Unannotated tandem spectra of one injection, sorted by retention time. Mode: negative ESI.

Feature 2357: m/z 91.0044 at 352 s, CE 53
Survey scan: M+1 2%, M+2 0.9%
+++ > 25 %: 58.627 61.219 63.920 64.649 79.668

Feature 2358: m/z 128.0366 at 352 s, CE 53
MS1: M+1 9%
+++ > 25 %: 91.992 128.037
++ 5–25 %: 72.995 95.087

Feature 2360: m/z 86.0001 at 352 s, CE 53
+++ > 25 %: 56.143 57.041 61.327 73.611 86.000

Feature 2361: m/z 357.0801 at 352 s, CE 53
+++ > 25 %: 72.007 80.965 91.991 98.859 163.005 207.855 302.367

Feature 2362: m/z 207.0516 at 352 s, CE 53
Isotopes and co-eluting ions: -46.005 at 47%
+++ > 25 %: 51.836 70.358 77.312 84.704 87.135 91.992 175.985

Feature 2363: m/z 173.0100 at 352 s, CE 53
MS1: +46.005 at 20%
+++ > 25 %: 60.644 72.603 79.567 81.937 91.991 100.306 108.388 135.050

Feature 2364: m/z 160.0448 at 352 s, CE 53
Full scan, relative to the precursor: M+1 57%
+++ > 25 %: 91.992 113.562
++ 5–25 %: 54.163 60.248 62.113 77.690 78.360 86.604 87.328 126.904

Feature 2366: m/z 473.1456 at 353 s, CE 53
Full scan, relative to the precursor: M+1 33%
+++ > 25 %: 91.988 91.994 144.822 162.008 173.018
++ 5–25 %: 60.077

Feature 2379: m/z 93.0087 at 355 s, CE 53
+++ > 25 %: 54.052 59.991 65.999 75.972 82.076 93.011

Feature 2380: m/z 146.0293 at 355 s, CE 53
+++ > 25 %: 55.301 57.157 61.839 68.892 88.890 110.410 140.150

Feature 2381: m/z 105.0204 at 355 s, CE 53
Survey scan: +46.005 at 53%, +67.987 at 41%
+++ > 25 %: 50.025 72.994 75.009 83.114 105.021

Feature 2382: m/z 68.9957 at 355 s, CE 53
+++ > 25 %: 56.223 59.941 61.973 64.917 66.236

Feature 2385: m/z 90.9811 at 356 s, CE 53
+++ > 25 %: 55.195 80.170 87.759 89.427

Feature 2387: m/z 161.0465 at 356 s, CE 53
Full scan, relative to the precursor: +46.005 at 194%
+++ > 25 %: 91.991 101.083 138.865
++ 5–25 %: 52.912 59.989

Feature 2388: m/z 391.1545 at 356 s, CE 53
+++ > 25 %: 79.958 91.990 203.260 258.223

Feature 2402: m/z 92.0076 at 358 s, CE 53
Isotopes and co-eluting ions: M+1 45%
+++ > 25 %: 71.499

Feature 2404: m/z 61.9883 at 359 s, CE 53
+++ > 25 %: 61.988

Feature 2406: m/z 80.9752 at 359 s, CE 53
+++ > 25 %: 52.622 53.824 56.481 56.548

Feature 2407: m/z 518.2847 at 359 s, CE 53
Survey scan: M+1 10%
+++ > 25 %: 81.954 518.289
++ 5–25 %: 79.958 81.962 83.953 83.958
+ ≤ 5 %: 57.081 82.961 91.991 218.791 372.883 426.047 515.924

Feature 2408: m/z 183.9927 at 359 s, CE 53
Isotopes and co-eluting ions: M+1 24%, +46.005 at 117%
+++ > 25 %: 68.996 69.999 91.990
++ 5–25 %: 96.921 113.991 142.081

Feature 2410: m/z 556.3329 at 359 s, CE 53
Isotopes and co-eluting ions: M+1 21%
+++ > 25 %: 79.958 91.987 91.994 556.333
++ 5–25 %: 80.966 207.910 472.378

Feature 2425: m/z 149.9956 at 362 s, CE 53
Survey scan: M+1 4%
+++ > 25 %: 77.961 88.974 91.990 149.996

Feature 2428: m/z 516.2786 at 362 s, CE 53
+++ > 25 %: 79.958 81.954 516.285
++ 5–25 %: 80.966 82.961 91.990 108.978
+ ≤ 5 %: 106.982 126.004

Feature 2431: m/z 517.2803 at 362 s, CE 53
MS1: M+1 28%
+++ > 25 %: 79.958 81.954 517.287
++ 5–25 %: 80.966 82.962 91.988 91.994 108.978 303.846 514.623

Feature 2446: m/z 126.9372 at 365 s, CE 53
+++ > 25 %: 82.947 91.987 91.993
++ 5–25 %: 57.251 95.238 103.698

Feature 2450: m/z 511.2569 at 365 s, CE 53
+++ > 25 %: 79.958 511.257
++ 5–25 %: 80.966 91.993 106.982 124.009

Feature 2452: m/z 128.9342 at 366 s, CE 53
+++ > 25 %: 62.810 71.121 80.789 84.944 91.909 91.992 114.334 117.240

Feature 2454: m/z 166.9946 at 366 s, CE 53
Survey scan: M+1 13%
+++ > 25 %: 68.996 71.042 91.992 111.964 162.010

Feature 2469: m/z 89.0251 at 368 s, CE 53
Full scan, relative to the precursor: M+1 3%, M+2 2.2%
+++ > 25 %: 89.025
+ ≤ 5 %: 60.979 71.014 87.009

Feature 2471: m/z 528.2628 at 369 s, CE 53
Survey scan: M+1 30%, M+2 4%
+++ > 25 %: 79.958 528.262
++ 5–25 %: 80.966 91.993 124.009 511.078
+ ≤ 5 %: 93.974 270.216 347.691 498.884

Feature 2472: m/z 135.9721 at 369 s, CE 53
+++ > 25 %: 91.993 135.973
++ 5–25 %: 51.683 62.454 80.475 118.568

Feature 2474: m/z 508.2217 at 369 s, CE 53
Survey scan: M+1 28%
+++ > 25 %: 79.958
++ 5–25 %: 80.966 91.991 104.029 106.982 276.092 330.176 508.223

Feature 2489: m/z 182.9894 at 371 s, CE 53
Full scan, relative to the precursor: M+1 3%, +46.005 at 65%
+++ > 25 %: 68.996 112.987

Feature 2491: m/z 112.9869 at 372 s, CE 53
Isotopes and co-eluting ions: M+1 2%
+++ > 25 %: 68.996

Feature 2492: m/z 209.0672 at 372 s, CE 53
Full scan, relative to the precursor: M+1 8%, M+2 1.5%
+++ > 25 %: 91.990
++ 5–25 %: 85.020 139.033 139.911

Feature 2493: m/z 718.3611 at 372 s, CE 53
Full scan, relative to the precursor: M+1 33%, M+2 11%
+++ > 25 %: 79.958 514.285
++ 5–25 %: 80.966 106.982

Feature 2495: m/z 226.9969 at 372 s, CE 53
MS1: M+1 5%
+++ > 25 %: 58.923 72.064 91.991 112.030 112.990 169.047 183.873

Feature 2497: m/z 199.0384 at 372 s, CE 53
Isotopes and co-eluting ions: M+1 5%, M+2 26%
+++ > 25 %: 75.996 91.989 91.995 159.958 190.105

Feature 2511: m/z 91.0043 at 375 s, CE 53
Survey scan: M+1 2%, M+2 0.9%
+++ > 25 %: 51.105 56.492 57.337 84.858

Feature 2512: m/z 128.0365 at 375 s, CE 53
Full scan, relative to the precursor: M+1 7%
+++ > 25 %: 91.988 91.994 106.478 114.717 128.037
++ 5–25 %: 52.722 60.298

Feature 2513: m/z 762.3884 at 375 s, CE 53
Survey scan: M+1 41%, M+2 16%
+++ > 25 %: 79.958 514.285
++ 5–25 %: 80.966 91.992 106.982

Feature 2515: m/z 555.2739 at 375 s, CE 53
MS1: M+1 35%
+++ > 25 %: 78.959 555.277
++ 5–25 %: 67.905 217.057 374.860

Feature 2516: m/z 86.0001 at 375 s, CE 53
+++ > 25 %: 86.000
++ 5–25 %: 57.351 63.445 67.695 69.648

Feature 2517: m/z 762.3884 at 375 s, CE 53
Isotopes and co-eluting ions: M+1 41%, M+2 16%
+++ > 25 %: 79.958 515.290
++ 5–25 %: 80.966 91.992 106.982 201.046 388.784 514.286
+ ≤ 5 %: 114.027 114.124 469.467

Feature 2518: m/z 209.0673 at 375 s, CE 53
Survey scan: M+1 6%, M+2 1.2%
+++ > 25 %: 62.834 74.109 116.759 178.202

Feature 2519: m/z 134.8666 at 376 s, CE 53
+++ > 25 %: 91.991 92.026 134.867
++ 5–25 %: 62.056 65.015 89.025

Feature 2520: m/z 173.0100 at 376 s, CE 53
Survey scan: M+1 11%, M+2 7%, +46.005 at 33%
+++ > 25 %: 66.249 91.993 99.844 149.502

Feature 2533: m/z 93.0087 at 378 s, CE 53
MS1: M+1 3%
+++ > 25 %: 53.999 65.015 93.010

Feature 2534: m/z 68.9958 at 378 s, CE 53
+++ > 25 %: 52.323 55.041

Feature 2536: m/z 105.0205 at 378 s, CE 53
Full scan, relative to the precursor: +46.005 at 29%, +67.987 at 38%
+++ > 25 %: 59.014 72.994 105.021
++ 5–25 %: 75.009 91.992

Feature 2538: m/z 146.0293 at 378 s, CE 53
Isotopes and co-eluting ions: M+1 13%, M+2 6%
+++ > 25 %: 57.251 58.972 72.160 75.053 134.533

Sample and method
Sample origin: Mus musculus
Acquired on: Thermo Q Exactive Orbitrap
Preparation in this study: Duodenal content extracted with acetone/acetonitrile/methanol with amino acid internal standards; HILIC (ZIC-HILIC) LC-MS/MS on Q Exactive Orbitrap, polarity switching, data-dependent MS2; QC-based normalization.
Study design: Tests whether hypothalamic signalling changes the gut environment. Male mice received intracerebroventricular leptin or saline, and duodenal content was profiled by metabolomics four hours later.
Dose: 3 µg per mouse
Time: 4 h after injection
Material: duodenum intestinal content
Treatment: intracerebroventricular leptin
Title: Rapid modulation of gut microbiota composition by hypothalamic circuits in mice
